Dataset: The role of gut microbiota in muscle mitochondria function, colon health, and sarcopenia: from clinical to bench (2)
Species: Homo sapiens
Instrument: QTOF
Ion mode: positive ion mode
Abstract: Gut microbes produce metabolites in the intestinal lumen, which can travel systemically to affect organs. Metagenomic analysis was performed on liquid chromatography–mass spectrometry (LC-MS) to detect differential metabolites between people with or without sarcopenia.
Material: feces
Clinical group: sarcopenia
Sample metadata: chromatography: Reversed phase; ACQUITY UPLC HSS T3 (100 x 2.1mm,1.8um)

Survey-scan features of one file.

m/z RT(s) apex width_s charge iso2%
181.1 274 4.6e2 3 - -
197.1 274 3.9e2 3 - -
349.2 274 3.6e2 3 - -
371.2 275 8.5e2 4 - -
196.1 275 7.6e2 6 - -
226.1 275 6.1e2 9 - -
184.1 275 3.6e2 3 - -
379.1 275 3.1e2 4 - -
301.1 275 1.4e3 3 1 -
224.1 275 1.2e3 4 - -
257.0 275 7.9e2 4 - -
345.2 275 6.1e2 4 - -
168.1 275 4.6e2 3 - -
317.1 275 4.1e2 6 - -
212.1 275 3.1e2 7 - -
216.0 276 1.7e3 4 - -
175.0 276 1.1e3 4 - -
235.0 276 1.1e3 4 - -
691.3 276 7.4e2 3 - -
667.3 276 6.4e2 2 - -
619.3 276 5.6e2 2 - -
166.1 276 1.4e3 3 - -
689.3 276 8.3e2 3 - -
363.1 276 7.5e2 4 - -
148.1 276 6.5e2 2 - -
273.2 276 6.2e2 2 - -
233.0 276 3.7e2 2 - -
291.2 276 3.5e2 5 - -
381.2 276 2.8e2 3 - -
325.2 277 1.6e3 3 - -
420.2 277 1.1e3 3 - -
641.3 277 8.9e2 7 1 -
151.1 277 5.9e2 5 - -
224.2 277 3.4e2 2 - -
130.2 278 4.0e2 36 - -
589.3 278 7.0e2 5 - -
200.1 279 6.8e2 3 - -
316.1 280 6.6e2 4 - -
335.2 280 3.3e2 2 - -
315.1 281 4.9e2 13 - -
183.1 282 4.5e2 2 - -
352.2 282 3.8e2 3 - -
633.3 282 3.2e2 9 - -
625.4 283 8.2e2 7 1 -
357.1 284 4.4e2 2 - -
911.5 285 1.4e3 3 1 -
617.3 285 7.2e2 9 1 -
933.5 285 5.7e2 2 - -
909.5 285 4.9e2 2 - -
341.1 285 1.4e3 4 - -
303.1 285 1.0e3 3 - -
335.2 285 4.4e2 2 - -
321.2 287 1.7e3 2 - -
913.5 288 7.1e2 3 - -
207.2 288 2.5e2 3 - -
639.3 288 7.4e2 2 - -
359.1 288 4.4e2 3 - -
305.2 289 5.3e2 4 - -
130.2 289 2.7e2 4 - -
180.1 289 8.9e2 4 - -
301.1 289 4.3e2 6 - -
502.3 290 4.9e2 3 - -
645.3 290 1.0e3 4 1 -
83.0 291 3.3e2 6 - -
643.3 291 8.5e2 6 1 -
212.1 292 6.5e2 4 - -
610.3 292 4.4e2 9 - -
114.9 293 2.4e2 4 - -
607.3 293 1.7e3 12 1 -
357.2 293 8.8e2 2 - -
389.2 294 1.5e3 3 - -
472.2 294 6.7e2 6 - -
494.2 294 3.9e2 5 - -
345.1 294 1.6e3 3 1 -
609.3 295 1.1e3 11 - -
351.2 295 7.3e2 5 - -
373.2 295 3.7e2 9 - -
403.2 296 1.4e3 3 - -
232.1 296 1.0e3 4 - -
665.4 296 8.3e2 2 - -
194.1 296 5.0e2 2 - -
240.1 296 4.9e2 2 - -
174.0 296 3.9e2 22 - -
83.0 298 3.6e2 18 - -
107.1 299 4.7e2 18 - -
221.1 299 3.0e2 3 - -
267.2 299 2.7e2 2 - -
255.2 300 3.0e2 5 - -
432.2 300 3.1e2 3 - -
103.0 300 2.8e2 6 - -
251.2 301 2.8e2 3 - -
309.2 301 7.2e2 11 - -
339.0 301 5.0e2 22 - -
653.4 302 4.1e2 8 - -
327.2 302 3.8e2 3 - -
590.3 302 2.4e2 2 - -
424.3 302 4.6e2 6 - -
645.3 302 4.5e2 10 - -
159.0 303 6.2e2 71 - -
331.2 303 4.8e2 2 - -
329.1 303 4.2e2 2 - -
237.1 303 4.0e2 29 - -
227.2 303 2.8e2 5 - -
235.1 304 5.1e2 34 - -
375.1 304 4.2e2 4 - -
127.1 304 3.2e2 3 - -
101.9 304 1.4e3 85 - -
163.1 304 9.2e2 22 - -
589.3 304 7.0e2 10 - -
213.1 304 4.5e2 32 - -
251.2 304 4.2e2 5 - -
261.1 304 3.7e2 7 - -
207.2 304 3.6e2 12 - -
113.1 304 3.4e2 16 - -
387.2 305 1.4e3 3 - -
124.0 305 8.6e2 88 - -
225.1 305 5.0e2 23 - -
651.3 305 4.6e2 7 - -
355.2 305 4.3e2 3 - -
175.0 305 2.6e2 3 - -
507.2 305 2.6e2 3 - -
345.1 306 9.6e2 4 - -
181.1 306 3.5e2 12 - -
363.2 306 2.8e2 4 - -
452.3 306 7.4e2 10 - -
545.3 306 6.4e2 7 - -
253.1 306 4.1e2 22 - -
353.2 307 6.8e2 3 - -
516.3 308 4.1e2 2 - -
186.1 308 3.8e2 32 - -
487.2 308 3.7e2 2 - -
295.2 308 3.2e2 11 - -
293.1 308 2.3e2 5 - -
306.1 308 1.2e3 3 - -
146.1 308 3.8e2 3 - -
242.1 308 3.5e2 3 - -
490.2 308 3.3e2 6 - -
428.2 309 9.4e2 4 - -
98.1 309 7.3e2 3 - -
114.1 309 6.3e2 2 - -
468.2 309 4.1e2 11 - -
229.1 309 3.9e2 40 - -
320.2 309 2.6e2 2 - -
349.2 309 1.2e3 4 - -
162.0 309 9.9e2 4 - -
607.3 309 6.3e2 3 - -
259.1 309 6.2e2 3 - -
81.1 309 4.0e2 24 - -
341.1 309 3.5e2 2 - -
486.2 309 2.7e2 2 - -
605.3 310 9.4e2 2 1 -
349.2 310 4.8e2 14 - -
331.2 310 8.1e2 3 - -
209.1 310 3.7e2 10 - -
279.2 310 3.4e2 18 - -
605.3 311 8.3e2 2 1 -
263.0 311 4.0e2 27 - -
333.2 311 1.8e3 2 1 -
577.3 311 4.8e2 6 - -
251.2 311 4.6e2 17 - -
367.1 312 5.8e2 7 - -
95.1 312 3.7e2 13 - -
265.1 312 3.3e2 17 - -
210.1 312 5.5e2 4 - -
355.2 312 3.5e2 2 - -
387.2 313 1.2e3 3 - -
360.2 313 4.4e2 28 - -
281.2 313 4.0e2 16 - -
163.1 313 9.0e2 21 - -
107.1 313 4.0e2 43 - -
261.1 313 3.2e2 3 - -
300.2 313 2.8e2 7 - -
359.1 314 8.6e2 3 - -
708.4 314 5.4e2 5 - -
342.2 314 4.9e2 51 - -
706.4 314 8.3e2 5 1 -
187.1 314 3.8e2 30 - -
193.1 314 3.3e2 3 - -
265.2 315 4.3e2 17 - -
211.2 316 3.4e2 7 - -
351.1 316 1.0e3 3 - -
433.2 316 4.0e2 2 - -
239.2 316 3.3e2 9 - -
405.1 316 3.0e2 4 - -
625.4 317 8.5e2 2 - -
325.2 317 5.3e2 7 - -
607.3 317 4.2e2 2 1 -
184.1 317 4.2e2 2 - -
302.2 317 3.4e2 6 - -
343.1 317 5.9e2 3 - -
138.1 317 5.2e2 3 - -
100.0 317 3.7e2 51 - -
196.1 317 3.4e2 5 - -
343.2 318 4.3e2 6 - -
428.2 318 4.7e2 2 - -
335.2 319 3.6e2 8 - -
200.2 319 5.1e2 12 - -
195.1 319 4.9e2 17 - -
357.2 320 7.7e2 3 - -
605.3 320 3.9e2 4 - -
